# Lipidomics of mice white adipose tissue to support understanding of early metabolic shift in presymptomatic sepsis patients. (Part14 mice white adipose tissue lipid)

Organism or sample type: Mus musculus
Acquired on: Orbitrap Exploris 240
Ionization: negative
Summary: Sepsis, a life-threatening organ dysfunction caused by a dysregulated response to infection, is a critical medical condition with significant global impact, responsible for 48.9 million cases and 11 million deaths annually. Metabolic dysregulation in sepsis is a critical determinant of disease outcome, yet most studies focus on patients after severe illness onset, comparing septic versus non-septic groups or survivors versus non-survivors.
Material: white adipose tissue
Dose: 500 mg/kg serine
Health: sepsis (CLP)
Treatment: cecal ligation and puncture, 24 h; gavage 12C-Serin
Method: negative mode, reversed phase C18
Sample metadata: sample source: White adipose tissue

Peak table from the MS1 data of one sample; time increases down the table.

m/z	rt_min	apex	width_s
438.059	1.87	1.2e6	4
357.013	1.87	5.7e5	3
448.087	1.87	5.7e5	3
449.043	1.87	4.2e5	3
442.052	1.87	3.4e5	5
406.145	1.87	2.8e5	3
521.082	1.87	2.7e5	3
567.088	1.87	2.1e5	3
300.026	1.87	2.1e5	3
221.889	1.87	1.9e5	8
439.191	1.87	1.9e5	3
489.174	1.87	1.9e5	3
219.892	1.87	1.6e5	9
377.142	1.87	1.6e5	3
498.070	1.87	1.6e5	3
458.116	1.87	1.4e5	3
299.026	1.89	1.1e6	3
301.023	1.89	1.6e5	3
668.004	1.89	1.5e5	5
666.005	1.90	3.6e5	5
221.025	1.90	3.1e5	33
299.002	1.91	2.1e5	32
215.868	1.92	4.2e5	30
568.362	1.93	5.6e5	5
205.840	1.96	5.0e5	30
225.897	1.96	2.5e5	30
303.939	1.96	1.6e5	4
231.917	1.96	1.4e5	30
577.085	1.97	1.0e6	5
596.009	1.97	9.8e5	5
655.976	1.97	7.6e5	3
637.052	1.97	6.2e5	5
585.981	1.97	5.6e5	5
587.978	1.97	5.1e5	5
606.038	1.97	5.0e5	5
645.948	1.97	3.9e5	3
695.976	2.00	1.0e6	5
299.026	2.00	8.0e5	5
371.066	2.00	7.5e5	5
658.004	2.00	4.6e5	8
659.004	2.00	3.4e5	6
693.034	2.00	3.4e5	8
676.022	2.00	3.0e5	8
203.087	2.01	1.3e6	4
699.971	2.01	7.8e5	5
507.121	2.01	4.2e5	4
719.091	2.01	3.9e5	6
203.074	2.01	3.7e5	6
201.071	2.01	3.2e5	5
625.030	2.01	3.1e5	4
618.057	2.01	3.0e5	4
738.016	2.01	2.6e5	10
661.959	2.01	2.5e5	5
687.014	2.01	2.4e5	5
593.122	2.01	1.9e5	5
227.492	2.01	1.7e5	3
253.772	2.01	1.7e5	6
638.833	2.01	1.6e5	6
607.137	2.02	1.2e6	4
561.131	2.02	9.9e5	5
701.085	2.02	6.6e5	5
683.005	2.02	5.4e5	6
664.059	2.02	4.9e5	5
748.044	2.02	4.9e5	6
625.105	2.02	4.8e5	6
731.039	2.02	4.3e5	6
623.109	2.02	4.2e5	6
665.063	2.02	3.9e5	4
704.002	2.02	3.0e5	8
666.062	2.02	2.8e5	3
1159.169	2.02	2.8e5	5
681.024	2.02	2.4e5	5
668.116	2.02	2.2e5	5
1185.169	2.02	1.9e5	5
431.032	2.02	1.9e5	3
1222.177	2.02	1.9e5	3
1183.171	2.02	1.7e5	5
669.114	2.02	1.6e5	7
707.014	2.02	1.4e5	6
741.014	2.02	1.4e5	6
562.132	2.03	6.0e5	4
635.059	2.03	5.4e5	4
298.047	2.03	5.3e5	4
480.309	2.03	5.1e5	4
563.130	2.03	3.9e5	5
285.065	2.03	3.0e5	3
667.116	2.03	2.8e5	7
1168.191	2.03	2.2e5	4
724.006	2.03	2.1e5	6
447.063	2.03	2.0e5	6
709.020	2.03	1.5e5	7
255.770	2.03	1.4e5	13
1122.192	2.04	4.8e5	5
695.109	2.04	4.6e5	6
299.044	2.04	3.4e5	5
693.135	2.04	2.6e5	5
606.140	2.04	2.6e5	4
677.024	2.04	2.5e5	5
560.134	2.04	2.3e5	3
615.118	2.04	2.3e5	5
716.031	2.04	1.5e5	3
720.011	2.05	1.1e6	7
668.033	2.05	7.6e5	8
730.039	2.05	6.6e5	7
952.262	2.05	5.8e5	3
678.062	2.05	5.2e5	8
934.339	2.05	2.8e5	3
954.260	2.05	2.7e5	3
694.109	2.05	2.4e5	6
697.048	2.05	2.3e5	8
1036.237	2.05	1.8e5	3
743.135	2.05	1.5e5	4
889.369	2.06	3.9e5	3
962.290	2.06	3.5e5	3
891.369	2.06	2.3e5	3
490.071	2.06	2.1e5	3
964.291	2.06	2.0e5	3
649.089	2.06	2.0e5	5
445.238	2.07	3.0e5	3
488.074	2.07	2.7e5	3
862.260	2.07	1.6e5	3
833.307	2.07	1.6e5	4
595.101	2.07	1.5e5	3
464.163	2.08	5.0e5	4
712.029	2.08	3.5e5	4
474.192	2.08	3.0e5	4
727.104	2.08	2.6e5	4
852.231	2.08	2.1e5	4
294.885	2.08	1.4e5	8
702.000	2.09	3.3e5	5
655.977	2.11	1.6e5	4
645.948	2.11	1.5e5	3
577.084	2.13	5.4e5	3
219.845	2.13	5.3e5	5
596.009	2.13	4.7e5	3
207.837	2.13	3.3e5	5
221.842	2.13	3.2e5	5
205.840	2.13	3.1e5	5
215.868	2.13	2.8e5	5
585.981	2.13	2.7e5	3
341.049	2.13	2.2e5	4
365.884	2.13	1.6e5	16
229.874	2.13	1.5e5	5
229.921	2.13	1.4e5	6
210.950	2.14	5.6e5	7
256.955	2.14	4.4e5	7
606.038	2.14	2.3e5	5
217.866	2.14	2.0e5	5
299.002	2.14	1.9e5	5
494.105	2.15	8.4e5	3
458.128	2.15	5.7e5	3
452.139	2.15	3.1e5	3
493.242	2.15	2.6e5	7
225.897	2.15	2.0e5	5
477.141	2.15	1.7e5	3
595.101	2.16	1.2e6	4
671.099	2.16	8.7e5	3
523.061	2.16	7.9e5	4
466.160	2.16	3.4e5	9
465.166	2.16	2.5e5	3
357.014	2.17	1.4e5	7
297.153	2.18	8.9e5	4
265.148	2.18	5.2e5	5
291.200	2.18	4.3e5	4
365.246	2.18	4.0e5	3
495.221	2.18	2.8e5	7
683.504	2.18	2.8e5	4
751.514	2.18	2.3e5	4
734.523	2.18	1.8e5	3
310.931	2.18	1.7e5	11
353.200	2.18	1.6e5	5
1357.056	2.18	1.6e5	3
688.110	2.18	1.4e5	7
752.510	2.19	1.0e6	4
421.226	2.19	9.8e5	5
339.200	2.19	9.4e5	5
474.192	2.19	8.2e5	6
735.520	2.19	7.5e5	4
604.150	2.19	5.3e5	6
277.184	2.19	4.3e5	5
1358.055	2.19	3.1e5	4
293.179	2.19	3.1e5	4
309.174	2.19	2.7e5	5
372.901	2.19	2.7e5	23
785.426	2.19	2.7e5	3
248.900	2.19	2.6e5	7
253.217	2.19	2.6e5	4
725.493	2.19	2.1e5	3
305.215	2.19	1.8e5	5
997.811	2.19	1.8e5	3
375.275	2.19	1.8e5	4
784.426	2.19	1.7e5	3
620.122	2.19	1.6e5	5
310.870	2.19	1.6e5	7
672.137	2.20	5.0e5	5
242.943	2.20	4.6e5	13
429.195	2.20	2.9e5	5
740.124	2.20	2.0e5	6
508.876	2.20	1.7e5	7
430.197	2.20	1.5e5	3
